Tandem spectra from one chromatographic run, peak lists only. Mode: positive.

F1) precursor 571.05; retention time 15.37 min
164.9157 [6]
511.3427 [5]
515.2993 [9]
517.3312 [6]
525.3186 [5]
529.2771 [7]
529.3481 [5]
531.2587 [100]
532.2590 [28]
533.2603 [13]
533.2797 [7]
535.2330 [5]
537.2941 [6]
547.2317 [78]
548.2272 [22]
549.2302 [18]
550.2241 [6]
555.3168 [7]
563.2080 [15]
564.1979 [6]
565.2053 [5]
565.3322 [7]
569.2743 [7]

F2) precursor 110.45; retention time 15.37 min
51.0221 [6]
51.0241 [3]
53.0371 [4]
55.0171 [3]
55.0535 [15]
58.0642 [100]
59.0666 [4]
59.0709 [27]
62.9264 [27]
62.9520 [3]
62.9610 [6]
64.9242 [7]
64.9265 [7]
65.0363 [13]
66.0295 [4]
66.0318 [4]
66.0340 [4]
67.0521 [13]
67.0544 [11]
69.0426 [4]
77.0371 [15]
79.0524 [11]
80.9723 [29]
91.0527 [8]
93.0420 [12]
98.9822 [6]
98.9850 [3]
103.9537 [4]

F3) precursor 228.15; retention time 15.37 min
55.0514 [62]
57.0673 [100]
58.0642 [43]
67.0521 [57]
69.0671 [37]
69.0695 [56]
77.0371 [62]
79.0524 [73]
79.0549 [39]
81.0645 [41]
81.0671 [60]
91.0514 [85]
93.0664 [74]
93.0704 [76]
95.0828 [55]
105.0659 [54]
105.0688 [67]
107.0843 [49]
107.0872 [40]
119.0823 [80]
120.0509 [39]
121.0991 [37]
131.0833 [40]
131.0865 [37]
143.0804 [37]
159.1123 [41]
165.0582 [39]
214.2151 [49]

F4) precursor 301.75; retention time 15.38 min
55.0546 [67]
57.0694 [56]
58.0642 [53]
67.0532 [53]
79.0524 [53]
81.0658 [71]
81.0696 [62]
91.0514 [100]
93.0718 [53]
95.0842 [58]
105.0645 [59]
109.0954 [55]
109.0984 [58]
119.0823 [84]
133.0968 [68]
133.1001 [53]
135.1143 [53]
145.1008 [68]
147.1167 [53]
159.1141 [60]
164.9211 [85]
164.9265 [55]
164.9301 [63]
169.0991 [53]
173.1298 [62]
187.1124 [57]
299.1721 [99]
299.1963 [83]

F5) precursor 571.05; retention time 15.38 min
164.9193 [3]
515.2961 [3]
525.3090 [3]
527.3218 [3]
529.3418 [4]
531.2297 [7]
531.2588 [100]
532.2656 [21]
533.2603 [11]
535.2233 [4]
535.2526 [3]
543.3243 [3]
547.2318 [84]
548.2272 [17]
548.2404 [17]
549.2302 [11]
550.2242 [4]
550.2538 [3]
563.2014 [12]
564.2047 [3]
569.2844 [4]

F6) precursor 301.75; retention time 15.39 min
57.0684 [54]
59.0461 [54]
69.0683 [59]
81.0696 [56]
91.0487 [77]
91.0514 [95]
91.0554 [58]
95.0828 [58]
105.0674 [74]
107.0828 [88]
107.0872 [54]
109.0969 [63]
119.0808 [73]
119.0854 [71]
121.0960 [62]
123.1157 [54]
131.0849 [83]
133.1001 [58]
135.0425 [70]
147.1133 [58]
161.0928 [77]
161.0964 [62]
164.9175 [100]
164.9247 [63]
173.1298 [76]
193.1008 [56]
212.2309 [57]
299.1988 [78]

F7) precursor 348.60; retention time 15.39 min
81.0683 [26]
98.9822 [46]
98.9850 [35]
153.0653 [38]
153.0722 [42]
154.0691 [31]
154.0743 [34]
164.9211 [30]
203.0477 [26]
210.1093 [32]
210.1134 [28]
215.0213 [25]
216.0270 [37]
252.0520 [27]
327.0712 [26]
327.0763 [34]
327.0814 [36]
328.0799 [100]
329.0800 [29]
329.0851 [31]
329.2073 [28]
330.3239 [25]
330.3315 [54]
330.3366 [56]
330.3417 [65]
331.2047 [29]
337.2434 [27]
346.3319 [31]

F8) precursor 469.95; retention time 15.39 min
164.9175 [69]
198.9617 [35]
355.0756 [37]
355.0888 [49]
389.3431 [47]
443.2071 [81]
443.2455 [37]
445.2930 [48]
447.3513 [54]
447.3661 [62]
448.2722 [44]
449.2714 [37]
453.2884 [34]
459.1773 [100]
459.1984 [41]
460.1766 [43]
467.2078 [91]

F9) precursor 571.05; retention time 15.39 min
164.9157 [4]
411.3112 [3]
515.3184 [3]
517.3184 [3]
525.3026 [3]
527.3412 [3]
529.3095 [3]
529.3483 [3]
531.2588 [100]
532.2559 [26]
533.2538 [10]
534.2722 [3]
535.2363 [3]
539.2679 [4]
547.2285 [93]
547.2613 [4]
548.2404 [19]
549.2401 [12]
550.2242 [3]
563.2014 [12]
564.2079 [4]
565.1921 [3]

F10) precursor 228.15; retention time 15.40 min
55.0514 [73]
55.0535 [70]
57.0694 [68]
67.0532 [39]
69.0671 [51]
77.0371 [76]
79.0523 [71]
79.0548 [61]
81.0658 [41]
81.0683 [45]
91.0500 [86]
91.0541 [60]
93.0677 [100]
93.0717 [62]
95.0828 [79]
95.0869 [72]
105.0673 [78]
107.0465 [47]
107.0813 [45]
107.0842 [39]
109.0983 [43]
119.0854 [50]
121.0651 [41]
123.0767 [45]
131.0849 [46]
147.1149 [39]
214.2110 [47]
214.2171 [40]

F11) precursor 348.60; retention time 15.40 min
98.9822 [28]
98.9850 [25]
107.0842 [21]
152.0578 [23]
153.0600 [27]
153.0635 [46]
153.0687 [33]
164.9156 [21]
164.9193 [26]
185.0365 [21]
203.0496 [23]
210.1011 [23]
210.1052 [23]
216.0249 [28]
216.0311 [35]
296.2943 [25]
326.9670 [21]
327.0736 [25]
327.0787 [27]
327.0838 [24]
328.0671 [40]
328.0772 [94]
328.0849 [100]
329.0798 [21]
330.3340 [66]
330.3416 [41]
330.3467 [24]
346.3266 [23]

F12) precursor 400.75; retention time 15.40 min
107.0857 [41]
109.0969 [54]
119.0838 [42]
121.0991 [51]
145.0991 [43]
164.9175 [100]
164.9265 [53]
180.8895 [51]
186.9127 [44]
283.2594 [46]
283.2641 [45]
311.2920 [43]
372.3504 [47]
373.1852 [40]
379.2135 [44]
381.2556 [54]
383.2372 [44]
383.2454 [45]
385.2239 [51]
385.2900 [54]
385.2955 [43]
387.2351 [47]
398.2293 [52]
399.1711 [58]
399.1795 [40]
399.2104 [46]
399.2469 [40]

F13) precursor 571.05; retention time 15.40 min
164.9175 [3]
411.3054 [2]
513.2808 [2]
513.3221 [2]
515.2960 [3]
527.3700 [2]
529.2737 [3]
531.2554 [100]
532.2621 [21]
533.2634 [8]
533.2795 [4]
535.2329 [2]
543.2881 [2]
547.2283 [84]
547.2677 [3]
548.2369 [18]
549.2333 [10]
550.2405 [3]
563.2012 [11]
564.2011 [2]
565.2086 [3]
565.2620 [2]
569.2641 [2]

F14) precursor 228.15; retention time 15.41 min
55.0525 [100]
55.0546 [94]
57.0673 [86]
57.0694 [64]
67.0509 [54]
67.0532 [68]
69.0683 [47]
77.0359 [59]
77.0383 [70]
79.0511 [59]
79.0536 [53]
81.0683 [56]
91.0514 [77]
93.0663 [58]
93.0690 [94]
93.0717 [56]
95.0828 [53]
95.0855 [43]
105.0645 [54]
105.0688 [73]
107.0842 [61]
119.0808 [57]
119.0838 [80]
121.0991 [47]
133.0984 [45]
143.0837 [59]
165.0635 [44]
214.2130 [55]

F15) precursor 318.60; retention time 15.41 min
77.0371 [46]
77.0408 [23]
98.9808 [10]
98.9836 [8]
151.0503 [9]
152.0596 [91]
153.0652 [62]
153.0687 [79]
154.0707 [9]
168.0510 [14]
168.0546 [15]
168.0583 [11]
168.0619 [10]
171.0763 [8]
215.0233 [100]
216.0269 [11]
216.0311 [11]
228.0856 [24]
228.0941 [28]
228.0983 [22]
229.0853 [9]
229.0959 [25]
229.1044 [21]
233.0350 [47]
233.0436 [18]
251.0433 [68]
251.0478 [46]
252.0452 [9]

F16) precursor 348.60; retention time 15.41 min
77.0346 [20]
98.9808 [21]
98.9850 [14]
152.0544 [14]
152.0578 [18]
153.0618 [28]
153.0652 [39]
154.0673 [22]
154.0742 [14]
164.9211 [18]
210.1052 [16]
210.1092 [22]
215.0192 [15]
215.0274 [15]
216.0249 [26]
216.0290 [22]
216.0331 [13]
229.0980 [15]
252.0475 [16]
327.0660 [18]
327.0813 [14]
328.0798 [100]
328.0874 [85]
329.0824 [23]
329.0875 [14]
330.3340 [30]
330.3416 [30]
331.2097 [14]

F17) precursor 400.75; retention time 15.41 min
95.0828 [31]
109.0983 [30]
109.1013 [33]
119.0808 [36]
133.0984 [29]
157.0982 [48]
164.9138 [36]
164.9175 [100]
164.9211 [94]
164.9301 [27]
180.8914 [33]
180.8990 [30]
185.1244 [28]
283.2594 [31]
283.2641 [29]
327.0736 [27]
372.3477 [28]
381.2309 [33]
381.2391 [43]
383.2289 [37]
383.2537 [28]
385.2404 [29]
385.2900 [32]
397.1711 [30]
397.2354 [32]
399.1683 [41]
399.1739 [50]
399.1795 [38]

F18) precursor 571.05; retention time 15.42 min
164.9211 [3]
411.3082 [4]
515.2991 [3]
519.1750 [2]
523.2934 [2]
527.2636 [2]
527.3345 [3]
531.2554 [100]
531.2910 [5]
532.2589 [23]
533.2634 [9]
535.2459 [3]
539.2970 [2]
547.2316 [79]
548.2336 [20]
549.2333 [12]
550.2438 [3]
563.2045 [12]
564.2044 [3]
565.2086 [3]

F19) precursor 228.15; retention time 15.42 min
55.0525 [100]
55.0556 [45]
57.0673 [52]
57.0695 [58]
67.0532 [46]
69.0695 [38]
77.0372 [54]
79.0524 [50]
79.0549 [39]
81.0671 [47]
81.0696 [57]
91.0541 [79]
93.0691 [96]
95.0815 [51]
95.0856 [49]
105.0660 [63]
105.0703 [60]
107.0466 [51]
107.0814 [42]
107.0858 [37]
109.0984 [40]
119.0824 [82]
120.0525 [39]
129.0676 [41]
131.0834 [56]
133.1001 [39]
145.0992 [43]
214.2152 [49]

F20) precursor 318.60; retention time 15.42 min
77.0372 [41]
98.9837 [8]
151.0521 [7]
152.0614 [69]
153.0688 [85]
154.0691 [10]
154.0726 [9]
154.0761 [7]
168.0548 [17]
168.0584 [16]
171.0764 [13]
175.0098 [8]
215.0255 [100]
216.0271 [11]
216.0312 [13]
228.0900 [19]
228.0943 [20]
228.1028 [7]
229.0897 [10]
229.0961 [19]
229.1003 [16]
233.0352 [43]
233.0460 [9]
234.0371 [7]
251.0457 [58]
251.0502 [53]
251.0569 [12]
251.0613 [8]

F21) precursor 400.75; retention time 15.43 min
57.0673 [38]
81.0696 [32]
89.0559 [60]
95.0843 [33]
105.0660 [33]
121.1023 [34]
133.0969 [31]
135.0768 [32]
161.1268 [36]
164.9158 [100]
164.9212 [69]
164.9248 [56]
184.8840 [35]
283.2596 [34]
327.0688 [32]
327.0764 [32]
327.0815 [37]
371.2085 [41]
372.3426 [34]
381.2449 [36]
383.2485 [37]
385.2297 [37]
385.2352 [33]
398.2184 [34]
398.2240 [35]
399.1714 [48]
399.1770 [40]
399.1883 [31]

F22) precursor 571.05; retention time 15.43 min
164.9158 [3]
411.3057 [4]
515.2932 [3]
523.2649 [3]
531.2558 [100]
532.2593 [23]
533.2670 [9]
535.2430 [2]
543.3245 [3]
547.2287 [79]
548.2341 [19]
549.2370 [11]
550.2310 [3]
563.2050 [12]
563.3049 [3]
564.1949 [4]
564.2149 [4]
565.1923 [3]
565.2090 [3]

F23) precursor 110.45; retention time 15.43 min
51.0211 [5]
53.0371 [5]
55.0171 [4]
55.0536 [14]
55.0556 [8]
58.0643 [100]
59.0709 [27]
62.9276 [29]
62.9599 [6]
64.9254 [7]
65.0363 [10]
66.0318 [4]
66.0341 [4]
67.0532 [13]
69.0427 [4]
69.0450 [4]
77.0359 [10]
77.0396 [8]
79.0499 [6]
79.0524 [10]
80.9723 [30]
91.0488 [4]
91.0541 [9]
93.0407 [10]
93.0434 [9]
93.0461 [7]
96.0779 [4]
98.9837 [6]

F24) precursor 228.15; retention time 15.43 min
55.0525 [71]
57.0673 [62]
69.0660 [42]
69.0695 [42]
77.0359 [76]
77.0384 [61]
79.0511 [54]
79.0536 [72]
81.0671 [60]
81.0696 [94]
91.0514 [81]
91.0541 [60]
93.0691 [100]
95.0870 [37]
105.0674 [74]
107.0466 [40]
107.0495 [45]
107.0843 [52]
109.0999 [38]
119.0808 [62]
120.0510 [48]
121.0621 [43]
121.0652 [43]
129.0676 [46]
133.0969 [45]
155.0674 [38]
159.1159 [38]
214.2152 [38]

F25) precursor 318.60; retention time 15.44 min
77.0372 [48]
77.0409 [24]
98.9795 [7]
98.9823 [11]
151.0521 [13]
152.0597 [73]
152.0649 [46]
153.0671 [80]
154.0674 [8]
154.0726 [7]
168.0584 [16]
171.0764 [9]
171.0819 [8]
175.0135 [7]
175.0172 [8]
215.0235 [100]
215.0296 [61]
216.0271 [13]
227.0820 [7]
228.0921 [32]
229.0961 [13]
229.1003 [15]
229.1046 [10]
233.0331 [44]
251.0435 [54]
251.0480 [47]
252.0454 [8]
252.0521 [7]

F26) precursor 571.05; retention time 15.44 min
164.9212 [4]
513.2907 [3]
515.2900 [5]
517.3027 [3]
523.2970 [4]
525.3092 [4]
531.2558 [100]
532.2625 [23]
533.2411 [7]
533.2540 [8]
533.2670 [8]
534.2529 [4]
535.2301 [5]
539.3170 [3]
541.2421 [4]
547.1992 [4]
547.2320 [91]
547.2615 [9]
548.2308 [18]
549.2337 [11]
559.2873 [3]
563.2017 [14]
564.2115 [5]

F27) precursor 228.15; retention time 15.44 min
55.0514 [78]
57.0673 [52]
57.0694 [52]
58.0621 [35]
67.0521 [45]
69.0683 [35]
77.0359 [93]
77.0383 [51]
79.0511 [54]
81.0683 [59]
91.0514 [100]
91.0567 [39]
93.0677 [74]
95.0828 [39]
105.0674 [55]
105.0702 [57]
107.0450 [40]
107.0494 [38]
107.0828 [51]
117.0673 [38]
119.0808 [55]
119.0838 [58]
120.0540 [38]
121.0620 [52]
131.0833 [38]
133.0968 [36]
143.0820 [35]
145.1008 [40]

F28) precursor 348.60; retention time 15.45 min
98.9822 [15]
152.0578 [18]
153.0583 [19]
153.0618 [40]
153.0670 [25]
154.0690 [18]
164.9193 [15]
164.9229 [14]
203.0497 [23]
210.1093 [13]
210.1133 [14]
215.0171 [15]
215.0274 [13]
216.0270 [31]
216.0352 [16]
234.0369 [14]
234.0455 [14]
252.0475 [18]
252.0542 [14]
327.0711 [17]
328.0645 [17]
328.0824 [100]
328.0874 [71]
329.0850 [16]
330.3314 [33]
330.3416 [20]
330.3467 [14]
337.2278 [14]

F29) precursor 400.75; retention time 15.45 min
57.0684 [51]
109.0969 [52]
121.0975 [49]
133.1000 [49]
145.0991 [66]
159.1158 [54]
164.9121 [79]
164.9175 [90]
164.9211 [100]
186.9108 [58]
283.2594 [59]
372.3505 [71]
377.2751 [53]
383.2207 [51]
383.2427 [49]
383.2537 [87]
383.2592 [61]
383.2647 [93]
385.2983 [51]
389.2488 [49]
389.2654 [50]
398.2125 [65]
398.2209 [52]
399.1656 [61]
399.1796 [56]
399.1824 [56]
399.1936 [67]
399.2413 [71]

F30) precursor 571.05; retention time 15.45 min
164.9175 [5]
411.2969 [4]
513.3476 [6]
515.3024 [4]
523.3031 [4]
525.3185 [3]
531.2231 [5]
531.2587 [100]
531.2975 [4]
532.2557 [27]
533.2569 [8]
535.2330 [4]
545.3122 [4]
547.2316 [89]
547.2612 [10]
548.2402 [21]
549.2333 [11]
550.2307 [4]
561.3039 [4]
563.2046 [12]
564.2045 [5]
565.2019 [4]
569.3044 [4]

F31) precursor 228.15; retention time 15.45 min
55.0535 [77]
57.0694 [77]
57.0715 [35]
67.0521 [47]
69.0683 [38]
77.0371 [66]
79.0511 [58]
81.0670 [68]
81.0696 [45]
91.0527 [100]
93.0691 [91]
95.0815 [42]
95.0842 [55]
105.0688 [72]
107.0465 [34]
107.0494 [35]
107.0843 [48]
109.0983 [48]
111.0439 [42]
119.0823 [53]
119.0854 [52]
121.0991 [37]
133.1000 [44]
143.0820 [45]
143.0854 [44]
145.0991 [46]
165.0527 [39]
207.0317 [35]

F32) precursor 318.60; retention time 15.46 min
77.0371 [51]
78.0396 [10]
98.9808 [14]
151.0520 [10]
152.0596 [88]
153.0687 [90]
153.0774 [16]
154.0673 [9]
154.0725 [10]
168.0528 [14]
168.0565 [15]
168.0619 [8]
171.0782 [14]
171.0818 [10]
175.0096 [9]
215.0213 [100]
215.0274 [85]
216.0270 [12]
227.0839 [8]
228.0920 [35]
228.0962 [19]
228.1026 [12]
229.0980 [18]
229.1087 [9]
233.0351 [45]
251.0456 [52]
251.0522 [37]
251.0589 [11]

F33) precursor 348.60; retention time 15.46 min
77.0371 [16]
107.0843 [17]
152.0578 [29]
152.0613 [15]
153.0618 [33]
153.0652 [30]
153.0687 [20]
154.0725 [21]
203.0497 [17]
210.1113 [20]
215.0213 [16]
215.0274 [16]
216.0228 [23]
216.0290 [20]
216.0332 [17]
229.0938 [17]
229.1002 [17]
234.0434 [16]
252.0497 [19]
327.0737 [19]
327.0787 [20]
327.0864 [17]
328.0696 [38]
328.0798 [100]
328.0900 [45]
329.0850 [19]
330.3340 [35]
330.3391 [19]

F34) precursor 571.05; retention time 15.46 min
164.9193 [10]
515.2992 [8]
529.3061 [7]
531.2360 [25]
531.2522 [97]
531.2587 [100]
532.2557 [25]
532.2654 [18]
532.2719 [15]
533.2504 [8]
533.2601 [8]
533.2667 [8]
533.2861 [7]
547.2053 [10]
547.2283 [76]
547.2349 [95]
548.2139 [9]
548.2336 [19]
548.2567 [8]
549.2169 [9]
549.2267 [12]
549.2333 [14]
549.2465 [9]
563.2046 [18]
563.2112 [14]
563.2213 [10]
564.2078 [7]
564.2178 [7]

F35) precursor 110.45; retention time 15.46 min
51.0221 [5]
53.0360 [4]
55.0525 [15]
55.0546 [10]
57.0684 [3]
58.0642 [100]
59.0709 [29]
59.0752 [8]
62.9275 [30]
62.9531 [3]
62.9620 [5]
64.9253 [7]
65.0374 [10]
65.0408 [4]
67.0520 [9]
67.0566 [3]
69.0438 [5]
69.0694 [4]
77.0371 [12]
79.0511 [5]
79.0536 [12]
80.9710 [19]
91.0527 [6]
91.0554 [4]
91.0581 [3]
93.0433 [9]
98.9808 [4]
103.9523 [4]

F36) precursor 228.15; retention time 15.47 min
55.0525 [100]
57.0662 [45]
57.0705 [43]
67.0520 [63]
69.0683 [46]
77.0359 [72]
79.0511 [53]
79.0536 [67]
81.0645 [45]
81.0670 [57]
91.0514 [98]
91.0540 [66]
93.0677 [99]
95.0828 [53]
95.0855 [66]
105.0673 [81]
107.0465 [47]
107.0828 [51]
109.0969 [43]
109.0998 [39]
119.0838 [67]
121.0605 [39]
121.0635 [39]
121.0975 [57]
131.0833 [53]
143.0820 [45]
145.0991 [46]
155.0656 [39]

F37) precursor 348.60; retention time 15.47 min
77.0346 [16]
95.0869 [12]
98.9808 [28]
152.0578 [18]
153.0652 [51]
154.0707 [21]
164.9211 [24]
203.0496 [15]
210.1031 [17]
215.0253 [22]
216.0290 [29]
229.0980 [12]
243.1261 [11]
252.0541 [14]
326.9695 [14]
327.0711 [21]
328.0772 [100]
329.0849 [12]
330.3339 [32]
331.2122 [12]
331.3348 [15]
334.2389 [12]
342.2033 [14]

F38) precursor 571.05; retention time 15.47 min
164.9156 [10]
513.3253 [8]
513.3571 [6]
515.2959 [9]
517.3246 [6]
519.2741 [6]
527.2668 [6]
527.3345 [6]
529.2866 [6]
531.2585 [100]
532.2556 [24]
533.2504 [8]
533.2698 [7]
535.2394 [7]
535.3141 [7]
543.2652 [6]
543.3241 [7]
545.3154 [7]
547.2282 [89]
548.2434 [21]
549.2267 [17]
550.2536 [10]
555.3067 [7]
563.1945 [14]

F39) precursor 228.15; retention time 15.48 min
55.0525 [85]
55.0546 [70]
57.0684 [67]
67.0532 [54]
69.0683 [42]
77.0371 [73]
79.0523 [50]
81.0670 [45]
81.0696 [44]
91.0500 [67]
91.0540 [54]
93.0677 [100]
93.0717 [61]
95.0814 [35]
95.0842 [47]
98.9808 [38]
98.9836 [38]
105.0659 [51]
105.0702 [56]
107.0813 [36]
107.0842 [50]
119.0486 [40]
119.0807 [49]
119.0838 [63]
121.0620 [40]
121.1006 [42]
131.0833 [45]
155.0656 [37]

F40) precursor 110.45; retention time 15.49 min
51.0211 [9]
53.0370 [3]
55.0535 [18]
56.0485 [4]
57.0323 [3]
58.0642 [100]
59.0719 [31]
62.9275 [35]
62.9298 [22]
62.9520 [3]
62.9587 [3]
62.9609 [4]
64.9265 [8]
65.0362 [15]
66.0317 [5]
66.0340 [4]
67.0532 [12]
69.0415 [3]
69.0438 [4]
69.0671 [3]
69.0706 [3]
77.0371 [14]
79.0536 [10]
80.9723 [22]
91.0514 [9]
93.0433 [9]
93.0487 [4]
105.0673 [3]

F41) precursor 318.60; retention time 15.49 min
77.0334 [27]
77.0371 [47]
98.9808 [17]
152.0578 [50]
152.0613 [57]
153.0600 [16]
153.0687 [71]
161.0928 [14]
168.0565 [14]
169.0625 [14]
171.0745 [12]
171.0800 [20]
175.0096 [13]
215.0192 [76]
215.0233 [100]
216.0311 [12]
228.0920 [28]
228.1005 [12]
229.0980 [15]
233.0265 [23]
233.0308 [30]
233.0372 [41]
233.0436 [22]
251.0367 [22]
251.0433 [49]
251.0478 [55]
252.0497 [12]
313.2195 [12]

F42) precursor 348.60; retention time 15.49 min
57.0684 [21]
98.9822 [50]
98.9864 [28]
153.0618 [20]
153.0652 [28]
154.0690 [29]
164.9121 [19]
164.9157 [21]
164.9193 [28]
164.9265 [21]
203.0477 [33]
203.0556 [19]
210.1011 [21]
210.1092 [35]
210.1133 [20]
216.0228 [20]
216.0290 [19]
327.0762 [33]
327.0813 [30]
328.0722 [30]
328.0798 [100]
328.0900 [53]
329.0773 [21]
329.0824 [22]
330.3314 [39]
330.3442 [31]
337.2149 [19]
345.2433 [27]

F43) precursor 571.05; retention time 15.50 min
164.9157 [22]
164.9229 [14]
511.3362 [18]
513.2712 [13]
513.3444 [15]
515.2800 [16]
517.3215 [16]
523.2581 [12]
525.3056 [13]
527.2540 [14]
527.3249 [13]
531.2586 [100]
532.2654 [22]
533.2569 [17]
533.3185 [16]
535.3109 [13]
539.2970 [18]
545.2958 [19]
545.3154 [19]
547.2349 [60]
548.2369 [26]
549.2432 [19]
555.3002 [14]
561.2839 [15]
563.2012 [16]

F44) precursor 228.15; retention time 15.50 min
55.0514 [60]
55.0535 [90]
57.0684 [81]
67.0532 [66]
69.0683 [49]
77.0359 [74]
77.0383 [100]
79.0523 [56]
79.0548 [45]
81.0696 [54]
91.0527 [87]
91.0554 [52]
93.0663 [73]
93.0690 [99]
95.0814 [56]
95.0842 [52]
105.0673 [77]
107.0843 [60]
119.0808 [46]
119.0838 [64]
119.0884 [40]
131.0816 [47]
143.0837 [43]
155.0831 [41]
157.0982 [45]
169.0990 [46]
219.1766 [43]
224.1235 [45]

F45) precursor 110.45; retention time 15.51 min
51.0211 [6]
53.0370 [5]
55.0535 [13]
56.0475 [3]
56.9401 [3]
57.0323 [3]
58.0642 [100]
59.0719 [27]
62.9275 [27]
62.9565 [3]
62.9620 [6]
64.9242 [6]
65.0373 [9]
66.0329 [6]
67.0520 [13]
69.0426 [4]
69.0683 [3]
70.0635 [3]
77.0371 [10]
79.0536 [9]
80.0477 [3]
80.9710 [22]
86.0935 [3]
91.0527 [9]
93.0406 [7]
93.0433 [10]
98.9821 [3]
103.9522 [3]

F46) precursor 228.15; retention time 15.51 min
55.0535 [98]
57.0694 [61]
67.0532 [49]
77.0371 [100]
79.0523 [51]
81.0670 [57]
83.0495 [49]
91.0527 [59]
93.0690 [76]
93.0717 [58]
95.0841 [55]
98.9807 [59]
98.9835 [58]
105.0673 [65]
105.0702 [62]
107.0827 [41]
109.0983 [43]
111.0424 [40]
119.0822 [55]
119.0853 [49]
120.0508 [41]
120.0554 [43]
121.0635 [47]
131.0832 [43]
133.0999 [48]
143.0836 [41]
145.0990 [59]
159.1157 [39]

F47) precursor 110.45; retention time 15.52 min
51.0221 [6]
55.0160 [4]
55.0524 [11]
55.0556 [6]
57.0694 [4]
58.0642 [100]
59.0719 [27]
62.9286 [26]
62.9553 [4]
62.9609 [6]
62.9631 [6]
64.9253 [6]
65.0373 [10]
66.0317 [4]
66.0351 [3]
67.0520 [10]
67.0566 [4]
69.0449 [4]
69.0683 [4]
77.0371 [11]
79.0510 [6]
79.0536 [7]
80.9710 [20]
80.9735 [22]
91.0527 [7]
93.0433 [11]
93.0460 [7]
98.9807 [5]

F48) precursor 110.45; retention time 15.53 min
51.0220 [5]
53.0380 [3]
55.0524 [12]
57.0683 [3]
58.0642 [100]
59.0719 [23]
62.9263 [22]
62.9564 [4]
62.9586 [5]
62.9609 [5]
64.9241 [7]
64.9264 [7]
65.0373 [10]
66.0317 [3]
66.0362 [3]
67.0520 [11]
69.0425 [4]
69.0449 [3]
69.0670 [3]
69.0694 [3]
77.0370 [10]
79.0523 [9]
80.9722 [27]
91.0526 [6]
93.0446 [9]
98.9807 [5]
98.9849 [3]
103.9536 [3]

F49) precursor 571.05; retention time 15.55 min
164.9173 [49]
164.9227 [32]
511.2881 [34]
511.3134 [35]
513.2930 [33]
515.2954 [53]
517.3050 [40]
517.3305 [37]
519.3024 [32]
521.2236 [32]
525.2890 [37]
525.3276 [39]
527.3243 [41]
529.2668 [35]
531.2322 [36]
531.2484 [69]
531.2581 [100]
531.2678 [79]
531.2742 [57]
535.2681 [45]
545.2854 [34]
545.2985 [42]
547.2244 [79]
547.2343 [97]
547.2408 [54]
547.2474 [44]
547.3492 [36]
565.3315 [33]

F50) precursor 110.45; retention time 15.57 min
51.0210 [3]
51.0230 [4]
53.0370 [3]
55.0524 [10]
58.0642 [100]
59.0708 [24]
59.0730 [25]
62.9275 [32]
62.9609 [5]
64.9264 [7]
64.9298 [3]
65.0373 [8]
66.0328 [4]
67.0520 [8]
69.0449 [4]
69.0694 [3]
70.0634 [3]
77.0370 [11]
79.0523 [8]
80.9734 [22]
91.0499 [6]
91.0526 [8]
93.0419 [9]
93.0446 [11]
98.9821 [4]
98.9863 [4]
103.9536 [3]
103.9565 [3]

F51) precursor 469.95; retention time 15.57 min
89.0571 [38]
133.0869 [33]
164.9191 [57]
180.8875 [33]
433.2356 [41]
443.1946 [50]
443.2065 [69]
443.2124 [74]
443.2183 [49]
443.2242 [45]
443.2419 [36]
447.2378 [33]
447.2497 [46]
448.2567 [43]
448.2686 [34]
449.2767 [40]
451.2845 [34]
453.3027 [35]
459.1647 [40]
459.1737 [62]
459.1797 [100]
459.1857 [61]
459.1948 [44]
465.2975 [40]

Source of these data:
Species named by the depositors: Water
Material: river water passive sampler extract
Method: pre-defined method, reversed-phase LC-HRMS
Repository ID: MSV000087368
